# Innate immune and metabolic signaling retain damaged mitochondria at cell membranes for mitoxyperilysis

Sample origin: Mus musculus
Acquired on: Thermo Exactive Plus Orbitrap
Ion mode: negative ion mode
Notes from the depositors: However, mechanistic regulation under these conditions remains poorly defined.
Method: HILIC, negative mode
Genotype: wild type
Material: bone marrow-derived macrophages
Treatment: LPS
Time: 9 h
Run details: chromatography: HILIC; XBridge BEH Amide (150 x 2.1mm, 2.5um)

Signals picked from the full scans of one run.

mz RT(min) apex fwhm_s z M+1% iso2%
88.0404 12.69 2.3e5 17 - - -
158.0337 12.69 2.0e5 22 - - -
219.1009 12.69 1.5e5 17 - - -
279.1017 12.69 1.2e5 27 - - -
316.1207 12.69 6.8e4 14 - - -
682.6507 12.69 6.1e4 29 - - -
283.0116 12.69 4.5e4 34 - - -
159.0244 12.69 4.0e4 24 - - -
496.2677 12.73 5.1e5 12 1 26 -
401.1346 12.73 2.6e5 12 1 22 33
625.3375 12.73 1.2e5 10 - - -
140.0102 12.73 1.2e5 22 - - -
194.0458 12.73 1.0e5 17 - - -
332.0766 12.73 8.4e4 24 - - -
169.8337 12.73 4.0e4 19 - - -
595.2893 12.77 2.1e5 14 1 32 -
305.0543 12.77 7.4e4 17 - - -
412.1112 12.77 7.4e4 12 - - -
389.1619 12.77 5.7e4 10 - - -
296.0999 12.81 1.2e5 22 - - -
89.0153 12.81 1.2e5 19 - - -
611.3221 12.81 9.5e4 10 - - -
425.1384 12.81 8.6e4 12 - - -
298.0697 12.81 7.9e4 41 - - -
465.1812 12.81 6.7e4 10 - - -
501.1574 12.81 5.0e4 10 - - -
585.3414 12.85 6.5e5 10 1 34 -
168.8320 12.85 2.8e5 27 - - -
351.1021 12.85 1.3e5 17 - - -
294.0690 12.85 1.1e5 22 - - -
163.0455 12.85 7.8e4 34 - - -
89.0463 12.85 7.2e4 19 - - -
340.2241 12.85 6.6e4 31 - - -
192.0332 12.85 6.3e4 12 - - -
154.0623 12.85 5.3e4 22 - - -
203.0505 12.85 4.8e4 41 - - -
186.0456 12.89 5.7e5 19 - - -
316.1665 12.89 4.2e5 15 1 14 -
201.0535 12.89 1.5e5 34 - - -
89.0332 12.89 1.1e5 39 - - -
